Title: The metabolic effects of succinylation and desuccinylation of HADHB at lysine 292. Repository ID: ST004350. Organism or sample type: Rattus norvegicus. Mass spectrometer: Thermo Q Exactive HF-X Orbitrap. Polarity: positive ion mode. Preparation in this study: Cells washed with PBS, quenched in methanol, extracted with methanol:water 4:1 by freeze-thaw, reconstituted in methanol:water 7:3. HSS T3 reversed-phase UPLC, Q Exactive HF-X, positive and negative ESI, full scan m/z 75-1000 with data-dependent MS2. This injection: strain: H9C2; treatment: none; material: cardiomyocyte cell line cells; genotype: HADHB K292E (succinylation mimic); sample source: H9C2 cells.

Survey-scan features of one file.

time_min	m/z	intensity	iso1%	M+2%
0.83	186.9960	8.8e7	5	-
0.83	244.9539	6.4e7	4	30
0.83	220.9090	6.3e7	4	68
0.83	162.9511	4.8e7	-	-
0.83	105.0425	4.8e7	5	-
0.83	268.9979	2.9e7	-	-
0.83	146.0187	2.1e7	-	-
0.83	164.9472	1.6e7	-	-
0.83	338.8251	1.4e7	-	-
0.83	246.9330	1.0e7	-	-
0.84	135.0029	5.0e7	3	-
0.84	280.8643	2.3e7	-	-
0.87	183.9751	1.0e7	-	-
0.88	158.1655	9.5e6	-	-
0.93	185.1149	9.5e7	8	-
0.93	206.0549	4.9e7	6	-
0.93	227.1261	2.1e7	11	-
0.94	239.1054	1.7e8	9	4
0.94	261.0874	9.3e7	9	3
0.94	148.0038	3.4e7	-	-
0.94	110.0205	2.9e7	-	-
0.94	112.1126	2.6e7	9	-
0.94	94.0457	2.2e7	-	-
0.94	169.9862	2.0e7	-	-
0.94	229.0993	2.0e7	28	-
0.94	197.0005	1.9e7	-	-
0.94	84.0812	1.5e7	-	-
0.94	104.0710	1.4e7	-	-
0.94	169.0586	1.4e7	-	-
0.94	111.0207	1.0e7	-	-
0.94	98.5125	9.2e6	-	-
0.96	132.0772	5.7e8	5	1
0.96	146.1655	1.7e8	8	-
0.96	120.0659	9.8e7	4	3
0.96	116.0711	9.6e7	5	-
0.96	148.0607	8.8e7	7	-
0.96	184.0730	7.4e7	5	-
0.96	90.0555	5.9e7	3	-
0.96	147.0765	4.7e7	-	-
0.96	129.1387	4.2e7	6	-
0.96	130.0502	3.7e7	6	-
0.96	114.0665	2.6e7	-	-
0.96	84.0448	1.5e7	-	-
0.96	76.0400	1.1e7	-	-
0.96	406.1321	1.1e7	12	-
0.96	106.0502	1.0e7	-	-
0.96	265.1120	1.0e7	-	-
0.97	126.0219	1.4e7	-	-
0.97	75.0448	1.0e7	-	-
0.97	134.0446	8.9e6	-	-
0.98	83.0610	5.3e7	6	-
0.98	80.0500	1.1e7	-	-
0.99	98.9845	4.4e8	0	1
0.99	140.0110	6.7e7	2	-
0.99	262.9061	3.5e7	-	-
0.99	382.8658	1.9e7	-	-
0.99	131.0107	1.2e7	-	-
1.04	88.0763	2.6e7	-	-
1.04	94.0658	1.1e7	-	-
1.05	89.0714	1.6e7	-	-
1.05	80.0500	1.4e7	-	-
1.05	84.0812	1.1e7	-	-
1.08	75.0640	9.5e6	-	-
1.09	118.0866	8.1e7	5	-
1.09	162.0760	1.4e7	-	-
1.09	89.0240	1.1e7	-	-
1.10	163.0394	2.4e7	10	-
1.12	120.9663	1.8e7	-	-
1.13	103.0393	4.6e7	4	-
1.13	175.0589	1.6e7	-	-
1.14	171.1497	4.6e7	8	-
1.14	330.0737	3.9e7	14	-
1.14	219.0415	2.1e7	-	-
1.14	204.0629	1.6e7	-	-
1.14	450.0198	1.1e7	-	-
1.15	153.0771	7.1e8	4	5
1.15	308.0906	2.8e8	13	4
1.15	150.0586	1.3e8	5	5
1.15	136.0510	1.2e8	5	5
1.15	348.0690	5.1e7	14	-
1.15	130.0501	4.4e7	-	-
1.15	613.1602	4.3e7	22	-
1.15	428.0369	3.8e7	11	-
1.15	664.1157	3.6e7	22	-
1.15	107.0721	3.4e7	-	-
1.15	136.0621	2.4e7	-	-
1.15	133.0318	2.3e7	-	-
1.15	332.5627	1.7e7	-	-
1.15	148.0424	1.1e7	-	-
1.17	182.0813	5.2e8	9	1
1.17	136.0757	1.0e8	8	-
1.17	307.0826	9.2e7	27	-
1.17	165.0548	8.3e7	8	-
1.17	123.0444	4.6e7	-	-
1.17	95.0498	3.4e7	-	-
1.17	163.1233	2.5e7	10	-
1.17	119.0492	2.2e7	-	-
1.17	91.0549	1.9e7	-	-
1.17	147.0441	1.7e7	-	-
1.18	153.0345	1.0e9	8	1
1.18	170.0613	7.3e8	8	1
1.18	125.0398	4.4e8	7	-
1.18	86.0969	4.0e8	6	-
1.18	97.0455	5.1e7	6	-
1.18	124.0556	2.4e7	-	-
1.18	194.0612	1.6e7	-	-
1.18	113.0403	9.0e6	-	-
1.19	132.1019	1.5e9	7	-
1.19	92.1348	1.1e7	-	-
1.20	139.1462	2.5e9	7	-
1.20	93.1408	6.7e8	6	-
1.20	156.1385	1.8e7	-	-
1.22	138.1395	4.2e7	-	-
1.22	140.1435	1.0e7	-	-
1.22	161.1276	9.0e6	-	-
1.24	83.0610	5.8e7	-	-
1.24	142.9482	1.4e7	-	-
1.25	218.1385	2.8e7	-	-
1.29	307.0825	6.0e7	29	-
1.32	182.0812	7.9e7	-	-
1.32	136.0757	1.7e7	-	-
1.34	323.0703	2.1e7	31	-
1.34	192.7889	1.8e7	48	-
1.35	83.0610	8.9e7	-	-
1.35	123.0554	8.0e7	5	1
1.37	226.6291	1.4e7	-	-
1.40	80.0500	1.2e7	-	-
1.44	173.0788	1.1e7	-	-
1.49	185.1149	2.5e7	-	-
1.50	367.1498	2.0e7	20	-
1.50	268.1049	1.4e7	13	-
1.55	80.0500	1.2e7	-	-
1.58	84.0812	1.3e7	-	-
1.59	149.0234	3.4e7	10	-
1.59	279.1590	1.9e7	-	-
1.64	102.1156	1.2e7	-	-
1.64	186.0345	9.2e6	-	-
1.68	155.9741	1.3e7	-	-
1.69	88.0763	2.3e7	-	-
1.73	84.0812	1.2e7	-	-
1.75	80.0500	1.1e7	-	-
1.77	166.0862	9.6e8	10	1
1.77	120.0808	4.7e8	9	-
1.77	103.0545	5.8e7	10	-
1.77	107.0494	1.0e7	8	-
1.77	118.0653	9.7e6	11	-
1.78	131.0493	1.1e7	11	-
1.79	95.0498	1.2e7	-	-
1.84	197.0006	4.3e7	-	-
1.91	102.0555	3.2e7	-	-
1.97	100.0760	1.3e7	5	-
1.97	80.0500	1.0e7	-	-
2.01	80.0500	1.0e7	-	-
2.03	195.1233	1.4e7	7	-
2.04	220.1181	2.1e8	9	1
2.04	242.1002	3.6e7	10	-
2.04	217.1046	2.4e7	9	-
2.05	202.1077	9.3e6	11	-
2.16	84.0812	1.1e7	-	-
2.19	83.0610	1.1e8	-	-
2.19	187.1443	3.4e7	10	-
2.24	164.1233	1.5e7	11	-
2.24	151.0914	1.5e7	12	-
2.24	163.1166	1.3e7	-	-
2.24	149.0786	9.9e6	-	-
2.24	419.2512	9.7e6	32	-
2.24	149.1124	9.6e6	13	-
2.25	210.1288	1.1e9	12	1
2.25	192.0954	5.5e8	-	-
2.25	193.1013	3.0e8	10	1
2.25	191.0891	1.3e8	-	-
2.25	209.1225	8.9e7	-	-
2.25	150.0852	3.6e7	-	-
2.25	148.1061	2.4e7	-	-
2.25	122.0903	2.2e7	-	-
2.25	232.1104	1.7e7	14	-
2.25	136.1062	1.2e7	-	-
2.25	137.1127	1.0e7	-	-
2.26	188.0712	2.9e8	11	1
2.26	146.0603	2.1e7	10	-
2.26	144.0807	1.4e7	-	-
2.28	205.0975	3.2e8	12	1
2.28	159.0921	1.2e7	10	-
2.33	83.0610	1.0e8	-	-
2.33	146.1175	2.9e7	6	-
2.34	566.8861	3.0e7	-	-
2.34	567.0890	2.4e7	-	-
2.34	566.6905	2.1e7	12	-
2.34	708.3562	1.5e7	45	-
2.34	567.2918	1.3e7	-	-
2.34	708.1124	1.1e7	111	-
2.36	200.0468	1.0e9	9	33
2.36	154.0423	3.2e8	8	31
2.36	118.0653	3.3e7	8	-
2.36	176.0740	2.1e7	9	-
2.36	119.0735	1.8e7	-	-
2.36	239.1492	1.5e7	11	-
2.36	261.1304	1.2e7	13	-
2.36	80.0500	1.1e7	-	-
2.36	91.0549	1.0e7	-	-
